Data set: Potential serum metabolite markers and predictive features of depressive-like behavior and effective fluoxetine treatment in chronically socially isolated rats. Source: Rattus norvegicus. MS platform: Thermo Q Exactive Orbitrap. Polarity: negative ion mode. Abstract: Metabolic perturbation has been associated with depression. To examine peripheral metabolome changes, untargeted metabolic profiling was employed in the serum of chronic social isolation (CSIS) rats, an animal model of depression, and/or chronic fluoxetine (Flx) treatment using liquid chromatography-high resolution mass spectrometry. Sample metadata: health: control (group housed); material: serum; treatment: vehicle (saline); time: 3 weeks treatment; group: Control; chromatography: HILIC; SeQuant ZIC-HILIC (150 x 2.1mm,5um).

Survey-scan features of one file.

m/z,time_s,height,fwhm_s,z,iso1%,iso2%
424.0317,179,4.3e4,13,-,-,-
362.0013,179,3.9e4,13,-,-,-
125.0255,179,3.2e4,30,-,-,-
114.0210,179,2.2e4,29,-,-,-
185.1190,179,1.5e4,56,-,-,-
164.0519,182,3.6e5,13,-,-,-
187.0255,182,3.2e5,16,-,-,-
190.0729,182,2.1e5,13,-,-,-
254.0494,182,1.5e5,13,-,-,-
363.1661,182,1.4e5,13,-,-,-
237.0442,182,1.4e5,16,-,-,-
136.9925,182,1.3e5,13,-,-,-
327.1083,182,1.3e5,13,-,-,-
218.0674,182,1.0e5,23,-,-,-
143.0361,182,6.2e4,20,-,-,-
144.0465,182,5.4e4,19,-,-,-
556.2985,182,4.2e4,16,-,-,-
286.9804,182,3.9e4,13,-,-,-
364.9972,182,3.7e4,16,-,-,-
170.0467,182,3.1e4,13,-,-,-
268.9630,182,2.6e4,16,-,-,-
82.0303,182,2.4e4,23,-,-,-
197.0131,186,3.4e5,16,-,-,-
91.0043,186,3.4e5,19,-,-,-
201.0887,186,2.2e5,13,-,-,-
228.9848,186,6.8e4,13,-,-,-
240.0337,186,6.5e4,16,-,-,-
195.8115,186,5.7e4,36,-,-,-
213.0135,186,3.7e4,16,-,-,-
185.9946,186,3.1e4,26,-,-,-
414.0960,189,5.6e5,16,1,20,30
230.0130,189,2.6e5,13,-,-,-
173.0099,189,2.5e5,19,-,-,-
228.0340,189,1.7e5,16,-,-,-
486.0171,189,1.2e5,13,-,-,-
115.9220,189,1.1e5,117,-,-,-
248.0776,189,9.1e4,23,-,-,-
275.0229,189,7.9e4,13,-,-,-
152.9873,189,5.7e4,13,-,-,-
111.0101,189,5.5e4,26,-,-,-
331.0127,189,5.4e4,13,-,-,-
270.0594,189,3.8e4,13,-,-,-
246.0667,189,3.8e4,19,-,-,-
199.8057,189,3.7e4,29,-,-,-
71.0139,192,1.0e5,13,-,-,-
266.9943,192,7.8e4,22,-,-,-
89.0350,192,6.3e4,58,-,-,-
239.0774,192,5.9e4,19,-,-,-
257.0126,192,1.8e4,13,-,-,-
133.9929,195,1.5e5,13,-,-,-
287.0229,195,8.7e4,19,-,-,-
513.0139,195,5.2e4,13,-,-,-
160.8429,195,2.7e4,13,-,-,-
111.0213,195,1.8e4,13,-,-,-
360.0936,198,1.4e5,13,-,-,-
112.9729,198,8.6e4,16,-,-,-
417.1402,198,7.4e4,13,-,-,-
316.7389,202,2.3e5,13,-,-,-
134.8959,205,4.1e5,29,-,-,-
136.8928,205,1.2e5,29,-,-,-
91.0043,208,4.8e5,52,-,-,-
230.9972,208,4.7e5,16,-,-,-
86.0001,208,4.6e5,35,-,-,-
112.9870,208,4.4e5,26,-,-,-
134.0503,208,4.4e5,16,-,-,-
73.0296,208,4.0e5,19,-,-,-
100.9346,208,3.1e5,23,-,-,-
164.0363,208,3.1e5,16,-,-,-
200.0572,208,2.9e5,13,-,-,-
579.3901,208,2.7e5,19,-,-,-
265.1475,208,2.6e5,16,-,-,-
163.0410,208,2.2e5,19,-,-,-
499.2917,208,2.1e5,16,-,-,-
177.0775,208,1.9e5,23,-,-,-
142.0519,208,1.7e5,13,-,-,-
383.0979,208,1.7e5,10,-,-,-
203.0025,208,1.6e5,16,-,-,-
144.9244,208,1.6e5,23,-,-,-
121.0671,208,1.4e5,13,-,-,-
193.0359,208,1.4e5,23,-,-,-
96.0099,208,1.4e5,26,-,-,-
119.0310,208,1.3e5,10,-,-,-
191.0569,208,1.3e5,16,-,-,-
885.5501,208,1.2e5,23,-,-,-
649.4327,208,1.1e5,16,-,-,-
280.1240,208,1.1e5,22,-,-,-
120.9025,208,1.1e5,26,-,-,-
154.0157,208,1.0e5,19,-,-,-
135.0300,208,1.0e5,19,-,-,-
89.0334,208,9.8e4,23,-,-,-
157.0151,208,9.6e4,29,-,-,-
135.9722,208,9.2e4,65,-,-,-
162.9833,208,7.2e4,26,-,-,-
61.9865,208,6.6e4,23,-,-,-
165.0203,208,5.7e4,16,-,-,-
157.0124,208,4.8e4,26,-,-,-
85.0299,208,4.2e4,22,-,-,-
857.5186,208,4.1e4,32,-,-,-
96.9610,211,5.8e5,16,-,-,-
71.0139,211,5.7e5,13,-,-,-
205.0359,211,5.3e5,16,-,-,-
75.0089,211,5.1e5,16,-,-,-
496.2733,211,4.9e5,13,1,36,-
72.9932,211,4.9e5,16,-,-,-
92.0351,211,4.6e5,23,-,-,-
133.0154,211,4.5e5,16,-,-,-
284.9685,211,4.3e5,13,-,-,-
199.0732,211,4.3e5,10,-,-,-
164.0518,211,4.1e5,13,1,21,52
116.9299,211,4.0e5,16,-,-,-
93.0343,211,3.9e5,16,-,-,-
216.9988,211,3.8e5,16,-,-,-
160.0625,211,3.4e5,13,-,-,-
593.3697,211,3.1e5,10,-,-,-
131.0360,211,3.0e5,13,-,-,-
178.0516,211,2.9e5,13,-,-,-
201.0229,211,2.7e5,13,-,-,-
403.1973,211,2.6e5,19,-,-,-
83.0255,211,2.6e5,13,-,-,-
345.1550,211,2.6e5,16,-,-,-
345.0213,211,2.6e5,13,-,-,-
165.0235,211,2.5e5,19,-,-,-
510.2524,211,2.5e5,13,-,-,-
325.1841,211,2.4e5,13,-,-,-
117.0571,211,2.3e5,19,-,-,-
453.1760,211,2.3e5,10,-,-,-
131.0725,211,2.3e5,19,-,-,-
101.0255,211,2.2e5,19,-,-,-
205.0722,211,2.1e5,13,-,-,-
255.9922,211,2.0e5,13,-,-,-
203.0568,211,1.9e5,19,-,-,-
108.0229,211,1.9e5,16,-,-,-
311.1683,211,1.9e5,13,-,-,-
221.0124,211,1.8e5,16,-,-,-
79.9578,211,1.7e5,13,-,-,-
163.0622,211,1.6e5,16,-,-,-
688.9381,211,1.5e5,13,-,-,-
113.0258,211,1.5e5,16,-,-,-
79.9552,211,1.5e5,26,-,-,-
130.9311,211,1.4e5,23,-,-,-
179.0357,211,1.4e5,16,-,-,-
130.0521,211,1.4e5,16,-,-,-
143.0360,211,1.4e5,16,-,-,-
115.9458,211,1.4e5,19,-,-,-
287.1246,211,1.3e5,16,-,-,-
339.1993,211,1.3e5,16,-,-,-
293.1767,211,1.3e5,13,-,-,-
209.0673,211,1.3e5,19,-,-,-
159.0672,211,1.3e5,16,-,-,-
175.0618,211,1.3e5,13,-,-,-
551.3580,211,1.2e5,26,-,-,-
178.8813,211,1.2e5,23,-,-,-
412.1168,211,1.2e5,10,-,-,-
215.1047,211,1.2e5,10,-,-,-
198.0234,211,1.1e5,22,-,-,-
174.0779,211,1.1e5,19,-,-,-
63.9925,211,1.1e5,19,-,-,-
105.0205,211,1.1e5,19,-,-,-
258.0613,211,1.1e5,19,-,-,-
607.4206,211,1.1e5,23,-,-,-
155.8751,211,1.1e5,19,-,-,-
297.1531,211,1.0e5,19,-,-,-
231.9323,211,8.8e4,19,-,-,-
93.0102,211,7.3e4,19,-,-,-
140.9873,211,7.1e4,16,-,-,-
195.0670,211,7.0e4,16,-,-,-
427.1963,211,6.9e4,19,-,-,-
144.0464,211,6.8e4,23,-,-,-
151.0410,211,5.2e4,19,-,-,-
100.0049,214,5.7e5,13,-,-,-
99.0097,214,5.0e5,13,-,-,-
79.9566,214,4.5e5,16,-,-,-
118.9054,214,3.6e5,26,-,-,-
116.9084,214,3.1e5,26,-,-,-
267.0721,214,2.7e5,13,-,-,-
171.9836,214,2.0e5,13,-,-,-
268.9967,214,1.9e5,10,-,-,-
446.1221,214,1.3e5,19,-,-,-
425.1823,214,8.4e4,19,-,-,-
158.0832,214,8.3e4,22,-,-,-
140.0363,214,7.0e4,23,-,-,-
125.9302,214,6.8e4,58,-,-,-
150.9989,214,5.9e4,23,-,-,-
210.0084,218,5.8e5,19,-,-,-
407.0289,218,4.8e5,10,-,-,-
230.0225,218,1.9e5,10,-,-,-
379.0879,218,7.6e4,13,-,-,-
365.0698,218,5.8e4,16,-,-,-
62.9852,218,5.3e4,29,-,-,-
287.0578,221,5.4e5,16,1,15,-
218.9969,221,1.4e5,16,-,-,-
289.0023,221,1.2e5,20,-,-,-
89.0366,221,7.6e4,26,-,-,-
160.9924,224,1.2e5,16,-,-,-
160.8979,224,5.7e4,13,-,-,-
162.8402,224,2.7e4,13,-,-,-
164.8919,224,1.9e4,17,-,-,-
185.0229,227,4.9e5,13,-,-,-
187.0200,227,1.3e5,20,-,-,-
181.0185,227,6.8e4,16,-,-,-
190.0186,227,5.9e4,17,-,-,-
301.9587,227,5.2e4,17,-,-,-
297.1189,227,5.2e4,13,-,-,-
308.1171,227,4.5e4,23,-,-,-
665.4275,227,1.9e4,13,-,-,-
150.0332,227,1.2e4,13,-,-,-
191.9947,227,1.1e4,33,-,-,-
230.0130,231,2.6e5,23,1,10,-
92.0351,231,2.1e5,99,-,-,-
116.0366,231,2.0e5,13,-,-,-
212.0417,231,2.0e5,16,-,-,-
239.0775,231,1.5e5,17,-,-,-
71.0139,231,1.4e5,39,-,-,-
257.0780,231,1.1e5,13,-,-,-
74.0249,231,1.0e5,13,-,-,-
197.8086,231,8.1e4,13,-,-,-
195.8114,231,6.4e4,10,-,-,-
233.0127,231,5.4e4,20,-,-,-
98.0257,231,5.4e4,13,-,-,-
196.0548,231,2.8e4,29,-,-,-
69.0094,231,2.2e4,29,-,-,-
122.0009,231,2.1e4,20,-,-,-
124.0415,231,2.1e4,16,-,-,-
164.9871,231,1.2e4,26,-,-,-
231.0877,231,1.2e4,20,-,-,-
209.0420,234,5.7e5,16,1,6,-
186.0463,234,5.2e5,33,-,-,-
203.9976,234,4.3e5,23,1,7,-
244.0634,234,3.0e5,16,1,13,-
88.0410,234,1.9e5,10,1,14,-
115.0221,234,1.2e5,46,-,-,-
144.0677,234,1.0e5,16,-,-,-
150.0361,234,8.0e4,13,-,-,-
243.0670,234,7.5e4,16,-,-,-
274.0739,234,6.7e4,13,-,-,-
251.0523,234,6.4e4,13,-,-,-
124.9852,234,6.4e4,13,-,-,-
276.0771,234,5.7e4,16,-,-,-
260.0233,234,5.0e4,20,-,-,-
214.8805,234,5.0e4,19,-,-,-
89.0341,234,4.8e4,39,-,-,-
197.0461,234,4.4e4,13,-,-,-
238.0489,234,3.5e4,13,-,-,-
122.8955,234,2.3e4,16,-,-,-
267.0814,234,1.7e4,16,-,-,-
195.0338,234,1.6e4,69,-,-,-
217.0585,234,1.5e4,39,-,-,-
146.9671,237,5.6e5,20,-,-,-
265.0676,237,4.0e5,13,-,-,-
246.0667,237,3.1e5,26,1,12,35
277.0734,237,2.2e5,20,1,8,-
307.0841,237,1.2e5,20,-,-,-
202.0728,237,9.7e4,13,-,-,-
248.0772,237,7.1e4,13,-,-,-
279.0266,237,6.0e4,16,-,-,-
248.9218,237,5.3e4,16,-,-,-
85.0299,237,4.8e4,23,-,-,-
204.0882,237,4.2e4,16,-,-,-
243.8990,237,3.6e4,16,-,-,-
330.0765,237,3.5e4,13,-,-,-
306.0879,237,2.8e4,23,-,-,-
210.0261,237,2.5e4,13,-,-,-
642.3858,237,2.5e4,16,-,-,-
221.0784,237,2.3e4,16,-,-,-
253.0193,237,2.3e4,33,-,-,-
298.0777,237,2.1e4,10,-,-,-
223.0091,237,1.5e4,19,-,-,-
237.0367,237,1.3e4,13,-,-,-
167.0238,237,1.2e4,19,-,-,-
239.9975,240,4.9e5,20,1,9,4
131.0474,240,4.2e5,16,-,-,-
194.0430,240,3.6e5,16,-,-,-
216.0565,240,2.6e5,42,1,4,33
233.0840,240,2.1e5,13,-,-,-
241.8992,240,1.4e5,16,-,-,-
347.0846,240,1.3e5,13,-,-,-
275.0165,240,1.0e5,33,-,-,-
160.0414,240,9.9e4,20,-,-,-
361.0630,240,9.6e4,23,-,-,-
62.9852,240,9.1e4,19,-,-,-
305.0683,240,7.7e4,23,-,-,-
378.0322,240,7.3e4,16,-,-,-
137.0368,240,7.1e4,13,-,-,-
196.0457,240,6.5e4,26,-,-,-
372.1776,240,6.4e4,19,1,17,-
232.0877,240,5.2e4,10,-,-,-
286.1407,240,5.1e4,20,-,-,-
295.0820,240,4.9e4,20,-,-,-
244.0511,240,4.5e4,29,-,-,-
408.1511,240,4.3e4,16,-,-,-
358.0778,240,3.7e4,20,-,-,-
162.9410,240,3.6e4,16,-,-,-
637.3960,240,3.3e4,19,-,-,-
275.0575,240,3.0e4,33,-,-,-
231.0684,240,3.0e4,33,-,-,-
291.0892,240,2.6e4,13,-,-,-
89.0421,240,1.7e4,19,-,-,-
304.0726,240,1.6e4,23,-,-,-
251.0038,240,1.5e4,26,-,-,-
323.0604,240,1.3e4,33,-,-,-
583.2668,244,5.7e4,33,1,38,-
181.9960,244,4.5e4,16,-,-,-
201.0582,244,4.3e4,43,-,-,-
161.9146,244,3.6e4,13,-,-,-
363.0598,244,3.3e4,23,-,-,-
149.0351,244,2.8e4,42,-,-,-
260.0021,244,2.1e4,29,-,-,-
303.0530,244,1.7e4,26,-,-,-
276.0598,244,1.5e4,16,-,-,-
245.0475,247,1.6e5,29,1,9,-
255.0181,247,7.8e4,16,-,-,-
225.0443,247,6.8e4,13,-,-,-
346.0777,247,5.0e4,13,-,-,-
277.0557,247,4.0e4,16,-,-,-
250.0756,247,3.7e4,26,-,-,-
261.0785,247,3.3e4,46,-,-,-
161.0273,247,2.9e4,39,-,-,-
222.9922,247,2.3e4,10,-,-,-
182.9976,247,1.9e4,16,-,-,-
231.0318,247,1.4e4,33,-,-,-
179.0219,247,1.4e4,13,-,-,-
176.0031,247,1.3e4,13,-,-,-
333.0286,247,1.2e4,19,-,-,-
92.0075,247,1.2e4,16,-,-,-
343.9695,247,1.2e4,13,-,-,-
274.0613,247,9.6e3,23,-,-,-
124.0164,247,9.4e3,36,-,-,-
241.9768,250,1.6e5,16,-,-,-
114.0257,250,2.8e4,20,-,-,-
375.0868,250,2.6e4,19,-,-,-
226.0220,250,2.4e4,13,-,-,-
318.0636,250,2.0e4,19,-,-,-
173.0270,250,2.0e4,36,-,-,-
281.0877,250,1.8e4,42,-,-,-
259.0629,250,1.4e4,36,-,-,-
187.8618,250,1.3e4,46,-,-,-
162.0207,250,1.2e4,20,-,-,-
283.0822,253,2.7e5,16,1,18,-
185.0230,253,2.3e5,16,1,5,31
220.0467,253,1.9e5,33,1,9,-
135.0464,253,1.3e5,26,1,8,-
239.0776,253,6.1e4,23,-,-,-
258.0080,253,4.2e4,16,-,-,-
347.0374,253,3.7e4,20,-,-,-
758.2892,253,3.4e4,16,-,-,-
172.0625,253,2.4e4,23,-,-,-
419.2569,253,1.6e4,29,-,-,-
147.0250,253,1.5e4,29,-,-,-
158.0469,253,1.3e4,33,-,-,-
124.9727,253,1.2e4,23,-,-,-
179.0358,257,1.5e5,26,1,11,-
197.8086,257,1.0e5,23,-,-,-
195.8114,257,6.9e4,49,-,-,-
609.3647,257,5.8e4,20,1,27,-
273.0422,257,5.5e4,43,-,-,-
151.0081,257,5.1e4,13,-,-,-
392.0475,257,2.6e4,23,-,-,-
446.1226,257,2.6e4,13,-,-,-
556.2479,257,2.2e4,13,-,-,-
194.9976,257,2.1e4,13,-,-,-
341.0812,257,1.8e4,29,-,-,-
322.1328,257,1.7e4,20,-,-,-
215.0679,257,1.4e4,20,-,-,-
107.0515,257,1.2e4,42,-,-,-
887.5587,257,1.0e4,26,-,-,-
127.0162,257,8.8e3,23,-,-,-
512.2685,260,2.1e5,20,1,31,-
303.0720,260,6.4e4,26,-,-,-
716.2786,260,4.4e4,16,-,-,-
180.0167,260,3.4e4,23,-,-,-
173.9875,260,3.2e4,13,-,-,-
405.2130,260,3.0e4,56,-,-,-
218.9972,260,2.8e4,13,-,-,-
132.0503,260,1.9e4,33,-,-,-
461.0963,260,1.5e4,33,-,-,-
343.1395,260,1.4e4,16,-,-,-
269.9474,260,1.0e4,13,-,-,-
251.0861,263,2.5e5,20,1,9,-
155.0031,263,1.1e5,16,-,-,-
314.0816,263,7.3e4,16,-,-,-
140.0113,263,7.3e4,16,-,-,-
142.0520,263,6.5e4,23,-,-,-
317.0696,263,5.1e4,26,-,-,-
341.1176,263,4.7e4,13,-,-,-
195.0603,263,4.2e4,20,-,-,-
166.0519,263,3.9e4,59,-,-,-
231.0986,263,3.4e4,20,-,-,-
377.1455,263,2.8e4,13,-,-,-
287.0632,263,2.7e4,13,-,-,-
309.1744,263,2.0e4,16,-,-,-
245.1144,263,2.0e4,16,-,-,-
146.9841,263,1.3e4,23,-,-,-
682.0842,266,2.2e4,13,-,-,-
103.0411,270,4.4e5,27,-,-,-
227.9977,270,3.4e5,20,1,8,4
711.3001,270,1.7e5,17,1,32,-
176.0572,270,1.5e5,20,-,-,-
398.1011,270,1.2e5,30,1,18,27
390.0680,270,8.0e4,16,-,-,-
297.1190,270,7.9e4,16,-,-,-
